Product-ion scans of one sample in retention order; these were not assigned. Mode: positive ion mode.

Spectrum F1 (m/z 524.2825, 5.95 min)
495.3664 22 | 490.8366 22 | 472.8259 24 | 408.9124 23 | 375.1001 22 | 361.2791 36 | 350.2721 29 | 338.2762 39 | 337.2807 100 | 334.8599 25 | 262.9253 22 | 203.1780 27 | 176.9975 29 | 168.9804 25 | 164.0092 55 | 151.1529 22 | 146.0065 23 | 120.9685 33

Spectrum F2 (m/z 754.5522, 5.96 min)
754.5515 100 | 665.0610 19 | 661.8214 18 | 630.7036 20 | 628.0075 19 | 592.7474 20 | 558.7553 18 | 528.2659 28 | 500.2553 21 | 486.3013 17 | 469.3529 19 | 467.3544 24 | 437.2111 18 | 382.2769 18 | 337.1163 19 | 200.1371 23 | 197.1330 23 | 146.0943 27

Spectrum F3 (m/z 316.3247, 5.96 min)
298.3238 40 | 296.9195 100 | 278.9136 45 | 269.9272 43 | 260.8705 40 | 249.9017 40 | 236.9362 49 | 232.9328 38 | 220.1063 38 | 214.9276 38 | 213.8709 53 | 186.9297 36 | 139.0138 37 | 136.9323 40 | 134.9447 74 | 124.9929 35 | 105.0750 35 | 99.0637 42

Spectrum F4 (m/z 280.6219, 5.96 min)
269.0010 48 | 260.9251 52 | 251.2564 62 | 248.9274 52 | 234.9400 60 | 233.9192 48 | 223.0896 48 | 221.1557 53 | 200.9460 52 | 184.0741 84 | 180.0502 62 | 162.0700 60 | 145.9428 47 | 136.9347 100 | 135.0812 49 | 124.9707 52 | 107.0891 52 | 101.9548 62

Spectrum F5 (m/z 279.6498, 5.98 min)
258.0462 18 | 256.0647 22 | 241.1084 19 | 240.1011 89 | 216.9759 16 | 210.9701 35 | 184.0757 100 | 181.0283 37 | 163.0419 16 | 162.9477 38 | 149.0365 16 | 139.0303 28 | 136.9306 21 | 135.0835 21 | 134.9979 16 | 124.9994 34 | 121.0222 18 | 112.9924 26

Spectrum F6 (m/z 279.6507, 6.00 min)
240.1028 88 | 236.9537 19 | 228.9867 25 | 222.0190 26 | 210.9720 14 | 210.0924 19 | 192.9581 22 | 184.0764 100 | 181.0259 17 | 179.9567 17 | 166.0662 27 | 162.9446 23 | 158.0430 20 | 154.9458 16 | 136.9312 33 | 125.0021 58 | 112.9927 27 | 104.1065 36

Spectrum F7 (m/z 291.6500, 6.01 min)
247.8922 24 | 247.1783 23 | 244.9369 26 | 242.9274 37 | 240.1012 64 | 234.9369 25 | 230.9366 23 | 215.9014 28 | 194.9178 28 | 184.0745 100 | 181.0345 22 | 172.9906 24 | 166.0677 25 | 159.0540 23 | 154.9409 22 | 117.9980 36 | 112.9913 23 | 104.1055 41

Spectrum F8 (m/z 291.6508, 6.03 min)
270.9074 56 | 269.9272 52 | 260.9329 77 | 254.9958 56 | 249.1880 67 | 240.0971 95 | 232.1116 56 | 210.9713 93 | 193.1049 48 | 191.0665 50 | 184.0731 99 | 162.9402 100 | 158.9962 61 | 158.0416 50 | 155.0014 51 | 150.0465 50 | 132.0154 51 | 112.9914 50

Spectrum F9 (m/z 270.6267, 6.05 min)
244.9400 29 | 228.9810 44 | 226.9047 27 | 224.9573 27 | 210.9725 52 | 195.9166 27 | 195.0790 31 | 190.9565 27 | 188.9226 27 | 177.0081 27 | 155.0114 32 | 154.9435 44 | 151.0355 30 | 136.9343 100 | 135.0784 73 | 125.0018 30 | 124.0358 30 | 107.0858 34

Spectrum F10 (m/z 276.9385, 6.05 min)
251.0072 43 | 210.9742 42 | 204.9179 44 | 194.9123 50 | 192.9058 46 | 184.0753 83 | 180.9561 68 | 176.9128 49 | 162.9489 85 | 136.9366 91 | 134.9457 56 | 124.9976 92 | 121.0244 42 | 118.9243 50 | 112.9925 100 | 110.9828 43 | 107.0899 64 | 105.0322 44

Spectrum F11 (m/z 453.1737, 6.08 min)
406.9268 41 | 405.1662 48 | 369.1418 32 | 342.8241 36 | 335.8549 35 | 335.0603 40 | 322.9103 35 | 314.2848 64 | 313.2799 100 | 275.2684 32 | 271.8582 37 | 239.2409 62 | 212.9986 36 | 167.1434 31 | 155.0114 33 | 152.1479 31 | 145.1265 37 | 95.0896 36

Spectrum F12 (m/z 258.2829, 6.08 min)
254.9669 40 | 252.9564 44 | 237.9420 43 | 236.9507 100 | 232.9401 60 | 224.9334 31 | 218.9405 92 | 216.9253 50 | 209.9569 32 | 200.9299 65 | 200.0160 28 | 198.9223 28 | 194.9123 28 | 170.9783 41 | 161.9358 31 | 158.9285 30 | 136.9302 28 | 94.9980 28

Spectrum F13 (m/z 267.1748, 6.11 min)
251.0640 9 | 246.9844 11 | 242.9878 9 | 242.8824 6 | 226.8838 14 | 221.9318 12 | 220.9368 12 | 200.9460 15 | 190.9675 12 | 190.9428 12 | 186.9080 14 | 184.9081 13 | 178.0662 12 | 142.9625 10 | 136.9344 14 | 135.0811 9 | 98.9852 100 | 98.9311 18

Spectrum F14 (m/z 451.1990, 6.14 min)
423.1727 67 | 405.1664 100 | 371.4090 47 | 369.1444 70 | 361.3789 76 | 352.1365 49 | 351.1432 50 | 350.8830 47 | 348.8568 47 | 337.8785 47 | 334.8577 50 | 313.2657 47 | 307.9005 48 | 286.8891 50 | 278.0191 61 | 271.0811 51 | 247.0438 47 | 224.9364 46

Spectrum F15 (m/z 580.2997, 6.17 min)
580.2915 53 | 578.3995 29 | 577.3947 30 | 535.2968 36 | 534.2983 100 | 497.1997 35 | 493.2337 28 | 479.2724 31 | 478.2690 58 | 478.2598 39 | 449.2011 30 | 437.2055 31 | 367.2439 37 | 314.0880 26 | 313.2737 56 | 240.1008 45 | 184.0791 29 | 104.1087 69

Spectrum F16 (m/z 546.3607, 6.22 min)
505.4321 14 | 483.2165 13 | 457.8306 16 | 445.0229 13 | 436.8072 14 | 416.8356 13 | 387.8650 14 | 340.3029 17 | 339.2887 26 | 318.3454 12 | 207.9994 45 | 184.0756 100 | 181.1602 14 | 164.0344 13 | 147.1185 13 | 140.9115 12 | 139.1124 12 | 110.0177 12

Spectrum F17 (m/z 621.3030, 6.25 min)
621.3109 100 | 618.2604 36 | 542.3325 41 | 525.8672 34 | 518.2670 32 | 513.8381 32 | 511.1349 35 | 496.3458 49 | 489.3386 54 | 468.2507 44 | 447.8571 36 | 422.3704 32 | 339.2995 41 | 329.1630 36 | 317.9939 31 | 253.0672 32 | 203.0362 36 | 107.9670 32

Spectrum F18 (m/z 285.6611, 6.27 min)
268.2982 21 | 240.1027 21 | 240.0397 30 | 228.9796 24 | 222.0245 22 | 216.9830 33 | 216.9114 17 | 215.8926 16 | 213.9625 18 | 210.9715 41 | 192.9612 20 | 184.0750 100 | 180.9580 20 | 169.0503 15 | 162.9455 18 | 136.9298 25 | 112.9915 71 | 104.1082 35

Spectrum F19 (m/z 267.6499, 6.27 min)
245.9408 12 | 227.0966 12 | 222.9975 12 | 212.9289 13 | 210.9744 27 | 208.0177 13 | 198.9681 37 | 184.0747 100 | 180.9594 31 | 162.9473 41 | 152.9517 24 | 140.0317 12 | 136.9318 19 | 131.0006 17 | 125.0007 35 | 121.0244 12 | 112.9916 62 | 104.1077 35

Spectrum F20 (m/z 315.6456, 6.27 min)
296.0667 77 | 277.1521 56 | 262.1546 47 | 258.0462 87 | 255.9437 48 | 231.9176 47 | 228.9810 59 | 227.0906 48 | 214.9134 83 | 209.9886 46 | 198.9648 72 | 184.0766 100 | 180.9501 87 | 167.0498 78 | 162.9465 61 | 159.0515 51 | 149.0365 92 | 104.1100 85

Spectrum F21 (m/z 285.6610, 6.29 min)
269.3112 40 | 268.3051 25 | 233.9283 29 | 232.1025 29 | 230.9336 24 | 222.9618 27 | 209.9511 27 | 206.9256 29 | 204.0044 24 | 192.9564 38 | 184.0764 100 | 181.0298 34 | 158.0391 26 | 154.9458 25 | 136.9333 51 | 124.9991 35 | 112.9896 35 | 104.1087 43

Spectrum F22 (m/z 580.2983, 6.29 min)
580.2962 52 | 534.2907 25 | 478.2685 35 | 478.1985 25 | 475.2205 73 | 472.8129 23 | 459.2437 25 | 455.2112 27 | 449.1989 24 | 435.8510 23 | 405.1582 27 | 386.8348 28 | 319.9987 31 | 268.1530 22 | 255.0011 22 | 240.0989 25 | 162.9529 40 | 104.1078 100

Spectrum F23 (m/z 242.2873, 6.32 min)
239.9324 100 | 232.9613 38 | 214.9287 38 | 206.9084 48 | 197.0576 34 | 191.9424 47 | 184.0728 65 | 178.9343 37 | 173.1006 44 | 170.9705 36 | 149.0195 52 | 146.9134 50 | 141.1455 50 | 136.9333 40 | 133.0671 35 | 118.9343 52 | 115.0591 43 | 101.9528 42

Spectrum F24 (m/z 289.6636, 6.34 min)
256.0146 35 | 240.1027 38 | 230.1630 37 | 229.9910 36 | 228.9864 54 | 214.9506 32 | 210.9665 39 | 202.9625 32 | 195.9556 35 | 192.9603 57 | 185.0515 32 | 176.0298 39 | 175.9532 32 | 172.9137 32 | 154.9424 100 | 119.0901 40 | 118.9186 49 | 112.9935 32

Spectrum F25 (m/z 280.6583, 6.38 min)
245.1425 24 | 230.9457 25 | 228.9765 66 | 217.8857 25 | 212.9822 30 | 210.9698 36 | 192.9590 51 | 187.0304 32 | 185.9135 24 | 184.0770 51 | 154.9461 37 | 136.9321 100 | 131.0044 24 | 124.9987 43 | 118.9213 32 | 112.9927 37 | 105.1097 25 | 104.1067 39

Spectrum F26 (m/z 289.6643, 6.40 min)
240.1026 40 | 230.9306 32 | 228.9798 32 | 223.0659 28 | 214.8849 30 | 205.9145 28 | 192.9620 30 | 184.0731 100 | 183.8973 27 | 167.0416 44 | 163.0172 41 | 159.0490 29 | 158.0416 56 | 139.0326 29 | 135.1274 33 | 112.9916 36 | 107.0817 27 | 104.1079 26

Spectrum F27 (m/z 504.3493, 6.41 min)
459.2564 9 | 447.8192 4 | 447.2758 5 | 446.2809 24 | 445.2751 100 | 432.9723 5 | 431.1852 4 | 421.8276 4 | 365.3123 9 | 313.2813 12 | 269.0370 7 | 195.0033 9 | 146.9831 20 | 135.1205 5 | 124.9952 4 | 120.9679 4 | 105.1097 4 | 104.1074 28

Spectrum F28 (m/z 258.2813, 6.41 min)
254.9611 43 | 252.9503 32 | 236.9506 72 | 234.9455 52 | 218.9533 30 | 213.9264 32 | 212.9222 27 | 200.9305 84 | 199.9265 30 | 198.9204 69 | 194.9512 31 | 180.9622 37 | 164.9789 31 | 162.9521 54 | 136.9326 100 | 118.9192 42 | 104.1088 100 | 91.0555 32

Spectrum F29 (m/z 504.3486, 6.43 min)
504.3413 8 | 452.5020 6 | 447.2707 7 | 446.2799 27 | 445.2751 100 | 444.2628 10 | 443.2570 13 | 431.1810 6 | 406.9107 6 | 313.2783 7 | 304.9567 8 | 195.0019 16 | 158.9912 7 | 146.9841 10 | 140.9990 8 | 122.0336 6 | 105.1142 6 | 104.1072 15

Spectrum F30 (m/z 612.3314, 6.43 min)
544.3488 53 | 526.2917 12 | 507.2171 13 | 497.5348 11 | 486.2724 32 | 485.2700 100 | 480.3814 13 | 463.2309 17 | 447.8234 11 | 445.8672 11 | 435.1740 12 | 431.8425 14 | 427.1201 11 | 389.8547 13 | 374.2103 11 | 312.1370 12 | 104.1265 12 | 104.1067 55

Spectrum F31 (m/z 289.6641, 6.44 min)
288.1512 56 | 270.0335 61 | 256.0113 94 | 240.0912 61 | 237.0066 59 | 230.9274 54 | 210.9691 81 | 208.0134 92 | 206.9368 56 | 184.0758 100 | 179.0635 56 | 167.0431 66 | 149.0122 66 | 145.0306 63 | 118.9208 54 | 112.9925 89 | 104.1089 67 | 95.0873 56

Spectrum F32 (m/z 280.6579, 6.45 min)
258.0462 15 | 240.0989 14 | 240.0332 20 | 236.9883 20 | 228.9800 16 | 198.9701 20 | 192.9598 22 | 185.0780 16 | 184.0766 100 | 180.9599 44 | 163.0164 14 | 162.9481 37 | 158.0387 13 | 154.9428 13 | 131.0035 28 | 124.9982 14 | 112.9917 39 | 104.1081 48

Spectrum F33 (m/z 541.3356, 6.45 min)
516.5331 14 | 508.0031 9 | 507.5080 30 | 499.5157 10 | 499.0025 10 | 498.5002 32 | 497.9922 11 | 485.2672 100 | 480.4882 14 | 456.8687 9 | 451.9856 10 | 451.4920 15 | 442.9848 10 | 442.4872 13 | 433.4984 15 | 424.5000 10 | 421.9329 11 | 104.1079 37

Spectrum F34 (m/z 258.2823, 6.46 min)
254.9583 59 | 252.9547 49 | 236.9492 100 | 234.9398 52 | 216.9408 34 | 200.9307 32 | 198.9202 76 | 190.9538 28 | 182.9566 29 | 180.9586 44 | 166.0594 54 | 162.9504 38 | 142.9887 31 | 138.9341 30 | 136.9326 57 | 133.9824 29 | 130.0653 32 | 104.1091 54

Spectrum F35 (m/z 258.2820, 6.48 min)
254.9432 27 | 252.9549 54 | 236.9510 92 | 234.9414 46 | 219.9380 30 | 218.9371 37 | 217.9356 27 | 216.9372 40 | 213.9611 28 | 213.9262 37 | 200.9303 100 | 198.9200 45 | 194.9512 35 | 191.9534 37 | 180.9620 30 | 170.9223 29 | 143.8801 27 | 130.9292 34

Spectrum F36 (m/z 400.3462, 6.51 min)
400.3497 84 | 383.2927 28 | 356.9246 35 | 346.0005 28 | 342.2716 34 | 341.2740 59 | 330.9021 29 | 320.8786 27 | 291.8930 32 | 268.8705 28 | 262.2674 31 | 242.9072 33 | 240.8963 38 | 223.9376 32 | 155.0238 31 | 144.1036 100 | 118.0088 27 | 95.0871 26

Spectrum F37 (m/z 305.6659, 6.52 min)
280.9470 56 | 274.1732 52 | 251.0671 55 | 249.9017 54 | 244.8901 57 | 243.9194 56 | 231.9358 50 | 231.8964 56 | 226.9167 61 | 224.9902 63 | 212.2325 48 | 198.9676 48 | 184.0791 50 | 165.9312 55 | 161.1289 49 | 118.9206 52 | 112.9935 100 | 104.1106 53

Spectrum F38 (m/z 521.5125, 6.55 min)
508.4971 23 | 504.3552 23 | 494.2729 21 | 464.1804 20 | 463.1733 21 | 451.9899 20 | 451.8672 23 | 451.4919 34 | 433.4901 30 | 404.4855 26 | 379.1466 20 | 372.8448 32 | 345.9634 20 | 343.2332 20 | 339.2926 27 | 184.0757 100 | 132.9890 23 | 104.1100 20

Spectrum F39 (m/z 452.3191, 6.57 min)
408.6911 17 | 370.8862 28 | 367.9040 18 | 357.8652 18 | 350.8633 17 | 345.9042 26 | 341.2390 27 | 336.8477 19 | 336.3949 19 | 322.9568 22 | 298.3139 24 | 281.3076 31 | 280.3041 100 | 258.9134 17 | 240.9354 17 | 224.2355 17 | 198.0478 16 | 171.0077 16

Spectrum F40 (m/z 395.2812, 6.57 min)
395.2792 89 | 393.2124 57 | 358.9315 49 | 346.8561 58 | 334.8672 56 | 327.9618 53 | 315.8681 43 | 312.9122 100 | 309.1764 45 | 307.8865 51 | 295.1971 45 | 292.8696 42 | 290.9044 51 | 272.8928 65 | 220.0059 57 | 167.0380 50 | 139.0115 58 | 126.0051 49

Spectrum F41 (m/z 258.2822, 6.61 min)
254.9592 50 | 236.9479 100 | 234.9722 39 | 230.9336 40 | 222.9262 47 | 218.9367 66 | 216.9338 96 | 210.9240 70 | 200.9516 41 | 200.9292 91 | 198.9190 41 | 185.1111 33 | 180.9888 39 | 180.9165 44 | 133.9778 34 | 106.9623 40 | 101.9487 34 | 100.0765 43

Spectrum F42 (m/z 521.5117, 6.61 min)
505.3203 38 | 501.2529 42 | 498.4853 54 | 494.8306 41 | 490.8212 37 | 480.9923 44 | 480.5130 41 | 442.4873 38 | 440.2997 41 | 428.8699 41 | 415.0403 39 | 397.9836 44 | 366.0473 40 | 352.2850 65 | 349.3179 40 | 339.2941 61 | 184.0719 59 | 104.1071 100

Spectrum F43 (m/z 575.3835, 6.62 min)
575.3826 100 | 510.7705 11 | 489.2314 27 | 486.7754 14 | 484.3721 13 | 481.8394 16 | 480.3116 13 | 468.7926 13 | 462.8650 11 | 448.2489 14 | 418.8399 13 | 413.4241 15 | 408.8279 14 | 364.8375 14 | 254.0084 14 | 184.0740 13 | 148.0881 15 | 109.0991 13

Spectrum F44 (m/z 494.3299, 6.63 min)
419.1762 13 | 418.8928 11 | 402.1734 11 | 392.2042 11 | 374.8920 11 | 362.9014 11 | 360.3732 12 | 354.3136 21 | 353.3098 100 | 323.3278 19 | 322.3113 25 | 288.9254 11 | 223.1729 10 | 222.9440 11 | 184.0758 32 | 173.0197 13 | 123.1154 12 | 104.1083 21

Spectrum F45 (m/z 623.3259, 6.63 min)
623.3190 98 | 580.2452 14 | 483.2515 15 | 478.9953 16 | 463.0534 15 | 444.2581 28 | 443.2592 61 | 428.8575 15 | 381.2973 26 | 350.8931 17 | 345.8894 15 | 341.3145 54 | 306.0280 15 | 284.0241 15 | 283.0231 100 | 265.0144 28 | 203.0568 22 | 166.0872 17

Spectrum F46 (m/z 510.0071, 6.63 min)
508.3842 100 | 507.2503 14 | 470.2799 19 | 469.2702 55 | 424.2171 14 | 421.2096 16 | 417.8466 23 | 416.2656 13 | 397.0789 16 | 360.8759 16 | 343.1263 13 | 315.1717 17 | 228.2047 13 | 227.2007 15 | 196.9570 13 | 177.0014 17 | 146.0390 16 | 104.1079 58

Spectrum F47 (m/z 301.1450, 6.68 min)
293.0366 37 | 290.9044 36 | 263.8943 43 | 252.9533 38 | 236.9484 35 | 233.9283 38 | 230.9306 49 | 216.9290 51 | 212.9194 39 | 204.9407 40 | 200.9234 46 | 183.8946 42 | 164.9661 42 | 154.9435 88 | 136.9330 100 | 128.9894 35 | 120.9368 44 | 104.1041 77

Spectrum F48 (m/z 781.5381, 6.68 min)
781.5388 100 | 739.0123 11 | 721.6673 12 | 706.7328 12 | 700.9987 17 | 695.3457 14 | 688.2059 11 | 640.6840 12 | 622.7321 14 | 601.8819 11 | 550.7958 11 | 463.2547 13 | 426.1089 15 | 361.2729 10 | 302.6741 16 | 293.0672 13 | 211.0946 11 | 198.0927 15

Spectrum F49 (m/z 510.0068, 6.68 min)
508.3823 100 | 507.3681 15 | 469.2761 18 | 448.8305 15 | 446.8257 14 | 414.8578 17 | 411.0401 16 | 410.1932 18 | 404.8578 23 | 401.3695 18 | 389.1870 15 | 382.8954 15 | 379.3016 17 | 348.2326 18 | 302.1480 25 | 301.1457 20 | 184.0740 32 | 104.1084 42

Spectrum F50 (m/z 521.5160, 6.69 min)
507.5088 98 | 492.8424 53 | 478.3944 52 | 471.0619 51 | 459.3308 52 | 459.2984 57 | 453.8153 57 | 448.2447 53 | 442.4937 100 | 395.9930 58 | 395.3161 50 | 368.9966 72 | 339.2954 77 | 312.9709 51 | 184.0701 72 | 150.9695 55 | 137.0591 51 | 130.0880 55

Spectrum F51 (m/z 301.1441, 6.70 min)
269.9223 27 | 266.8510 34 | 263.9105 33 | 236.9519 26 | 234.9461 32 | 230.9358 28 | 228.9750 37 | 213.9844 27 | 210.9705 30 | 195.9222 30 | 192.9537 48 | 164.9406 28 | 162.9453 32 | 154.9441 51 | 136.9343 100 | 118.9229 27 | 104.1102 28 | 98.9825 31

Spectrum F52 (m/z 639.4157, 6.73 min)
639.4160 100 | 539.2133 7 | 538.8390 6 | 528.7921 6 | 513.2698 6 | 502.0151 9 | 499.7791 7 | 494.8616 7 | 482.8447 7 | 473.0206 6 | 434.3151 9 | 425.2384 6 | 366.1159 6 | 305.0679 6 | 276.0779 9 | 184.0766 9 | 105.8865 7 | 104.1082 7

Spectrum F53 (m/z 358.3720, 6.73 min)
358.3725 100 | 341.3618 6 | 340.3609 24 | 320.8929 4 | 316.0025 3 | 315.3738 3 | 315.3443 4 | 314.3488 7 | 304.8455 3 | 299.9002 4 | 241.9806 3 | 240.9415 3 | 206.9055 3 | 136.9263 3 | 128.0305 3 | 107.0897 3 | 106.0887 12 | 102.0910 6

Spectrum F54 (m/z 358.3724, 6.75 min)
358.3716 100 | 353.9417 3 | 341.3654 7 | 340.3611 38 | 314.3437 9 | 312.9145 4 | 308.9140 3 | 299.9105 4 | 284.8881 3 | 284.1216 3 | 276.9119 3 | 216.9173 3 | 153.0699 3 | 149.1313 3 | 107.0886 6 | 106.0888 13 | 102.0937 4 | 97.1026 3

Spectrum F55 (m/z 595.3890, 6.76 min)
595.3862 100 | 592.2921 7 | 570.2976 7 | 541.2625 7 | 535.5087 7 | 528.9111 7 | 521.2542 8 | 516.7882 7 | 465.2471 11 | 440.8344 7 | 397.2217 8 | 314.2043 7 | 312.0842 10 | 311.9155 7 | 308.9175 7 | 159.0791 8 | 129.0776 8 | 104.1062 7

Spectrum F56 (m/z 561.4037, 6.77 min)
561.4050 100 | 534.2774 3 | 512.8010 2 | 481.7389 2 | 477.2313 2 | 443.9781 2 | 443.7727 3 | 424.4754 2 | 405.8756 3 | 403.0379 3 | 395.4849 2 | 373.4253 2 | 315.1788 2 | 291.0096 2 | 192.9556 2 | 184.0743 2 | 107.9670 2 | 105.1158 2

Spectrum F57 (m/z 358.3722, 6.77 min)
358.3713 100 | 341.3651 10 | 340.3570 19 | 326.9102 7 | 301.0800 7 | 291.8828 8 | 274.8888 6 | 266.9193 6 | 265.8799 7 | 262.9156 9 | 255.1420 8 | 248.9431 6 | 234.1262 6 | 231.9358 6 | 226.0272 7 | 159.0439 9 | 152.9591 7 | 102.0975 7

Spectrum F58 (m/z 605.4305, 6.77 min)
605.4308 100 | 586.5375 8 | 563.2523 6 | 534.2705 6 | 525.7850 5 | 498.7786 8 | 497.0244 5 | 488.7797 5 | 452.9678 6 | 445.8798 5 | 411.1087 6 | 406.8505 7 | 394.8137 5 | 341.3039 5 | 253.2160 6 | 215.1476 8 | 110.0720 6 | 104.1082 10

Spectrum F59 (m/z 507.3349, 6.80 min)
507.3341 100 | 505.3463 14 | 462.2743 13 | 461.2686 11 | 446.2833 14 | 435.9009 7 | 435.1823 7 | 435.1159 7 | 409.2344 8 | 407.0111 11 | 378.8314 8 | 370.8828 9 | 361.8254 9 | 341.2414 9 | 220.9338 8 | 153.1364 10 | 125.0018 8 | 104.1102 11

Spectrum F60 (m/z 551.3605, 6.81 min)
551.3637 100 | 462.2786 25 | 449.7797 24 | 448.8322 29 | 442.4978 45 | 399.8877 26 | 392.8621 26 | 367.3299 33 | 366.1121 27 | 344.8834 22 | 319.2053 21 | 282.0388 25 | 173.0168 23 | 161.0960 21 | 135.0094 24 | 118.0002 22 | 117.9656 23 | 111.0849 30

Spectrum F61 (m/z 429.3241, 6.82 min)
429.3228 100 | 382.8837 5 | 369.8802 5 | 357.3872 4 | 348.3626 6 | 330.9180 9 | 328.9753 5 | 326.3527 4 | 325.3319 9 | 324.3303 24 | 319.8563 5 | 312.9181 5 | 306.8642 5 | 301.3667 5 | 285.1692 4 | 256.9062 5 | 174.1495 4 | 112.1088 4

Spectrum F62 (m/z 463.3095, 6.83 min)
463.3069 100 | 451.2142 28 | 433.2061 25 | 422.8573 25 | 411.8555 25 | 393.4861 27 | 383.8189 24 | 380.8399 26 | 378.8289 28 | 364.9211 27 | 362.8572 33 | 332.8642 24 | 317.8520 28 | 275.8994 31 | 269.9387 27 | 199.0911 24 | 140.9281 27 | 112.9998 27

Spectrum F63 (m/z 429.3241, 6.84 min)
429.3239 100 | 414.8700 4 | 380.8575 3 | 370.2018 4 | 338.9292 3 | 328.6505 3 | 326.3474 4 | 325.3318 9 | 325.1888 3 | 324.3301 43 | 312.9145 3 | 290.8466 3 | 267.2673 3 | 263.1609 4 | 226.1349 4 | 184.0836 3 | 174.1417 4 | 156.8080 4

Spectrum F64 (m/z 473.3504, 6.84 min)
473.3489 100 | 457.7497 8 | 445.1992 8 | 432.8729 8 | 422.0187 7 | 414.8416 8 | 414.3432 11 | 356.8795 11 | 331.8150 9 | 317.6675 9 | 295.9053 8 | 290.9146 8 | 267.1274 10 | 254.1480 8 | 241.0095 12 | 139.0748 11 | 120.0804 7 | 104.1102 9

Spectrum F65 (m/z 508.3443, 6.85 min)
508.3419 41 | 461.1624 25 | 426.5116 30 | 406.8625 27 | 396.3258 29 | 392.8548 36 | 370.8850 27 | 369.0807 26 | 368.3293 100 | 367.3240 73 | 334.8563 33 | 332.8962 27 | 293.3603 29 | 276.8986 27 | 257.9024 25 | 216.0652 25 | 139.1194 32 | 135.1158 25

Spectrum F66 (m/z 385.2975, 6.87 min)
385.2971 100 | 361.9731 10 | 351.0422 10 | 334.9109 10 | 331.1085 12 | 323.2215 11 | 313.1610 13 | 310.8900 10 | 300.8591 13 | 295.9977 10 | 294.9030 14 | 292.0970 11 | 265.1534 12 | 251.1207 10 | 221.9526 11 | 202.0138 13 | 150.1343 10 | 136.9310 12

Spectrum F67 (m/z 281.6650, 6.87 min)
267.1437 24 | 248.9839 23 | 230.9729 23 | 230.9336 24 | 226.9347 24 | 198.9723 27 | 193.9493 26 | 192.9579 40 | 184.0764 100 | 180.9570 37 | 162.9421 39 | 159.0414 25 | 158.0391 23 | 149.0330 28 | 130.0244 24 | 124.9996 24 | 112.9899 49 | 110.9738 26

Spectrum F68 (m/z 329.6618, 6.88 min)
323.2336 76 | 304.0051 60 | 299.8829 62 | 291.1692 57 | 273.1493 59 | 272.9027 64 | 259.1760 66 | 249.2195 55 | 240.0980 58 | 239.1176 60 | 236.9852 55 | 232.9553 57 | 211.9774 55 | 186.9243 54 | 184.0754 90 | 167.0457 69 | 104.1115 100 | 91.0517 57

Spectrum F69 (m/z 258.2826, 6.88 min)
252.9533 40 | 248.9452 27 | 236.9523 87 | 235.9404 27 | 232.9462 29 | 231.9388 29 | 230.9290 29 | 216.9273 41 | 200.9294 100 | 198.9202 77 | 194.9158 45 | 186.9216 33 | 182.9172 45 | 156.9651 42 | 134.9401 29 | 130.9998 27 | 118.9208 34 | 100.9885 30

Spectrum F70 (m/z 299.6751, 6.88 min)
283.0391 30 | 272.9586 30 | 255.0181 30 | 254.1512 30 | 249.9495 28 | 247.0000 28 | 240.1020 34 | 233.9283 29 | 192.9623 43 | 190.9675 28 | 184.0766 100 | 181.0316 28 | 176.0298 35 | 169.0503 33 | 167.0487 31 | 160.8940 34 | 112.9942 55 | 104.1072 68

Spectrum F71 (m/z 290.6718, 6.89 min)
251.9288 69 | 233.1558 80 | 230.9336 76 | 224.9155 73 | 222.9975 67 | 222.9381 81 | 201.1209 96 | 174.9726 86 | 169.0555 71 | 168.9390 77 | 160.9243 86 | 158.9310 69 | 151.9295 91 | 133.0166 100 | 131.0864 73 | 110.0783 80 | 104.1076 74 | 99.0103 80

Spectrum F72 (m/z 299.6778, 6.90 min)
279.1418 53 | 276.0713 49 | 261.1438 48 | 259.9036 54 | 255.0053 52 | 238.8762 49 | 230.9306 49 | 226.0182 50 | 221.9229 61 | 212.9225 51 | 210.9732 100 | 192.9603 51 | 163.1501 52 | 158.0416 58 | 157.0149 49 | 135.9244 53 | 131.0021 53 | 112.0140 68

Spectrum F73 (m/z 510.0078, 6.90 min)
508.3384 53 | 487.2907 45 | 485.8142 39 | 466.8125 45 | 442.4823 38 | 441.2984 34 | 424.2991 34 | 399.1796 36 | 396.8410 36 | 395.6723 47 | 389.8979 100 | 364.8717 42 | 339.2956 36 | 286.3197 39 | 236.2444 48 | 223.0986 39 | 216.0593 34 | 104.1041 36

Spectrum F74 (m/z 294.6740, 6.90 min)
272.0715 50 | 269.9157 51 | 257.9376 52 | 256.0170 60 | 246.9093 51 | 242.9971 55 | 242.1788 50 | 240.1083 49 | 232.9279 100 | 229.9880 48 | 214.9168 91 | 199.0799 53 | 184.0725 91 | 154.9448 81 | 152.9566 61 | 136.9320 88 | 134.9470 57 | 125.0998 48

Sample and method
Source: Homo sapiens
Acquired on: maXis
This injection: extract: ethyl acetate then methanol; material: sputum; method: Bruker maXis qTOF, positive mode, LC-MS/MS; clinical group: cystic fibrosis
Title: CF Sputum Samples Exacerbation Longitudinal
